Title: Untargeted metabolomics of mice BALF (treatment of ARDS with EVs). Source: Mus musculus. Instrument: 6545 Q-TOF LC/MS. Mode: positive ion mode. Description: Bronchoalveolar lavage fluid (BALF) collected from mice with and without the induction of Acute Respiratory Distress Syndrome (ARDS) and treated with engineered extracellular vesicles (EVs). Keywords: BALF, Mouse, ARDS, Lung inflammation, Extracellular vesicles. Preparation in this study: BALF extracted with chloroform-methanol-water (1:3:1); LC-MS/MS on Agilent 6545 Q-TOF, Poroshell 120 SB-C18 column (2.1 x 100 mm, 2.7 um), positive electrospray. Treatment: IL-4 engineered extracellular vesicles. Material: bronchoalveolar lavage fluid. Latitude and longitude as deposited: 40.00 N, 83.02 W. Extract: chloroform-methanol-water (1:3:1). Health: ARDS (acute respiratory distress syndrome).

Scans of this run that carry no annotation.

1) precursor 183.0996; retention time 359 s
56.9656:55 125.0608:39 136.9316:320 138.9625:36 139.9076:59 146.9584:49 147.9061:47 151.0337:61 155.9349:58 164.9145:37 164.9346:79 165.0519:79 167.0272:34 183.0992:999

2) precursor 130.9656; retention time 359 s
84.9601:999 130.9658:231

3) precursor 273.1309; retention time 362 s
127.0512:95 133.0237:198 162.9839:80 164.8917:104 175.8913:80 176.9444:218 184.0584:62 199.0281:75 204.9082:274 222.9856:64 236.9274:74 240.9898:59 255.0155:111 273.1322:999

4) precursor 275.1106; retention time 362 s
69.0322:152 70.0623:208 84.9611:219 143.0025:165 202.9605:110 204.9063:108 205.8665:210 212.8294:132 224.9050:176 224.9377:111 239.9396:132 243.0828:999 243.1474:112 275.1099:302

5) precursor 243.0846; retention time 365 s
84.9592:242 132.9661:97 146.9518:65 166.9160:89 175.9147:94 192.9380:115 192.9626:67 195.1017:60 196.9121:120 210.9736:58 212.9715:70 224.9106:127 225.9650:65 243.0853:999

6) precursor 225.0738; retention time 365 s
84.9593:459 102.9221:340 132.8826:422 133.0667:353 145.0164:443 160.9408:946 162.9152:472 163.9605:445 178.9211:344 178.9494:392 189.0540:344 206.8844:328 207.9751:414 225.0766:999

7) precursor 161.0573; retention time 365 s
68.9829:999 84.9600:884 85.0149:638 86.9923:343 97.0121:376 98.9721:317 100.9945:208 102.9733:262 104.9933:241 116.9314:276 127.9490:229 129.0143:223 131.0105:200 140.9531:232

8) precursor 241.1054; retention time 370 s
58.0660:812 84.9597:803 123.0044:589 128.0616:757 136.0744:475 136.9318:546 139.0048:639 153.0905:394 172.9310:637 190.9408:497 197.9217:524 205.0385:762 208.9553:761 241.1042:999

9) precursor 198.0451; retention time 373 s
85.0922:8 99.0668:58 155.9423:115 179.9395:47 180.9924:24 181.9568:50 182.1179:61 182.9048:56 195.8637:20 198.0441:999

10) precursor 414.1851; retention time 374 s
170.0467:96 188.0139:353 209.0096:140 227.9311:178 265.1243:132 284.7721:91 301.0981:999 301.9980:118 318.8313:114 345.8014:86 353.4135:158 360.8227:108 360.8560:94 378.9663:81

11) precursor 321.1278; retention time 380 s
128.9865:52 145.0205:124 189.0435:400 224.9057:53 233.0694:999 259.0818:130 270.8737:94 270.9156:54 277.0965:714 283.3446:54 284.8700:75 303.1436:290 303.9622:45 321.1247:604

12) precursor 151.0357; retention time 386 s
60.9868:96 68.9832:83 78.9839:74 83.0094:101 86.9586:203 88.0012:98 88.9976:702 100.9564:68 103.0136:999 105.0008:73 121.0101:111 121.0633:90 122.9432:83 133.0244:937

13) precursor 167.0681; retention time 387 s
77.0187:204 80.9757:410 84.9596:999 88.9533:797 102.9325:435 104.9454:409 104.9606:475 116.9341:259 116.9613:244 120.9551:984 122.9673:168 134.8841:191 136.9837:435 149.0253:537

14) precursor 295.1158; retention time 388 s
136.0755:170 162.0406:85 203.1065:66 207.0996:297 212.9440:78 231.9817:119 244.9420:65 249.1187:79 250.9613:99 258.9484:115 262.9989:68 274.8912:80 276.9089:161 295.1140:999

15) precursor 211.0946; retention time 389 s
55.9341:433 56.9633:477 80.9491:307 84.9599:999 93.0684:253 132.9016:279 136.9888:277 148.9644:465 160.9269:340 160.9718:238 161.0199:584 174.8919:913 178.9576:536 192.8506:252

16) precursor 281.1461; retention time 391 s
84.9582:140 87.0431:106 178.1334:89 195.8780:89 198.9313:191 199.9337:95 212.9466:331 216.8689:91 216.9398:460 230.9571:587 235.1192:98 235.1374:104 244.9706:142 281.1481:999

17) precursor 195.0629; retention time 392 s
84.9601:999 104.9446:113 116.9300:76 118.9475:76 122.9697:71 130.9657:76 132.0262:90 137.0558:126 148.9563:102 158.9059:126 163.0352:82 168.9233:75 176.9266:105 195.0620:78

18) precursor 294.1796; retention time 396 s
234.9515:94 244.9157:78 261.9094:61 262.0149:42 262.8391:95 262.8739:67 262.9188:41 262.9789:66 263.0035:101 276.8917:97 276.9670:49 276.9995:180 277.9942:79 294.1810:999

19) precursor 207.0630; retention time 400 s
62.9896:521 84.9600:515 85.0246:999 88.9787:630 103.0570:471 122.9465:961 136.9071:545 140.0016:696 145.0251:561 155.9741:597 159.0064:625 174.9816:707 188.9119:517 193.1549:518

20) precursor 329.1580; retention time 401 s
123.0405:632 137.0575:999 142.9792:526 151.0451:343 183.0623:709 193.0534:269 197.0755:775 238.9626:300 255.1190:799 257.9517:276 261.8023:293 272.8930:334 285.3408:262 329.1568:570

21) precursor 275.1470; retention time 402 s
84.9613:277 112.9955:105 115.0087:80 116.0732:96 123.0766:75 164.9347:130 170.9404:88 171.0312:83 174.9109:81 178.8991:100 242.9462:129 246.8512:142 257.9416:72 275.1467:999

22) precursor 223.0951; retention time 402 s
61.0398:569 84.9603:999 88.9789:630 131.9484:653 139.9281:713 144.9327:312 160.9001:263 172.9334:927 172.9525:380 175.0492:559 187.9034:575 190.9449:243 204.9835:291 223.0942:443

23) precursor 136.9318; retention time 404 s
76.9305:52 90.9491:107 92.9756:82 93.0126:32 101.0043:11 104.9766:59 106.9453:54 108.9404:7 118.9197:23 118.9895:43 119.0060:60 122.9650:65 136.9319:999

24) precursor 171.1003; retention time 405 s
74.9313:156 104.9584:310 105.0092:141 116.9317:230 120.9535:408 121.0039:398 122.9401:110 122.9691:999 132.9028:143 132.9417:144 138.9623:222 139.0158:125 152.9801:619 153.0305:247

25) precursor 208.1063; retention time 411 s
102.9461:30 105.9689:71 133.9216:34 146.9775:45 163.1093:30 166.8793:57 173.9298:60 177.0124:68 189.9082:42 189.9653:62 190.9434:26 192.0538:75 199.9360:51 208.1049:999

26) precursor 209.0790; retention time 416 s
68.9785:330 84.9604:430 98.9867:215 112.9929:521 128.9394:279 144.9616:259 144.9958:307 159.0007:628 162.9446:268 172.9325:240 176.9622:210 190.9435:999 195.9679:349 209.0785:510

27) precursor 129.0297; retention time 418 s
56.9445:102 64.9986:35 68.9820:169 76.9958:95 79.0124:214 84.9605:179 85.0249:45 87.9417:117 94.9868:42 96.9359:39 97.0035:999 100.9523:72

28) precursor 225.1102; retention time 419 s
84.9596:619 105.0346:441 114.0347:357 120.9767:187 145.0058:347 148.9265:330 154.9721:384 165.0361:365 167.0636:240 172.9307:336 174.9666:397 178.9487:256 204.9016:434 225.1090:999

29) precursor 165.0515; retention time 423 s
56.9422:382 62.9525:196 73.0050:256 86.9540:210 88.9690:613 100.9311:707 101.0071:224 103.0143:999 116.9925:387 117.0300:830 119.0081:259 132.9007:253 146.9329:253 146.9602:409

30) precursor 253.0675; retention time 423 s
84.9601:999 108.9857:443 149.0572:306 172.9310:347 193.0199:248 193.0431:251 199.9352:215 203.9265:235 207.0374:323 208.9528:213 220.9303:364 220.9788:206 221.0818:403 253.0664:378
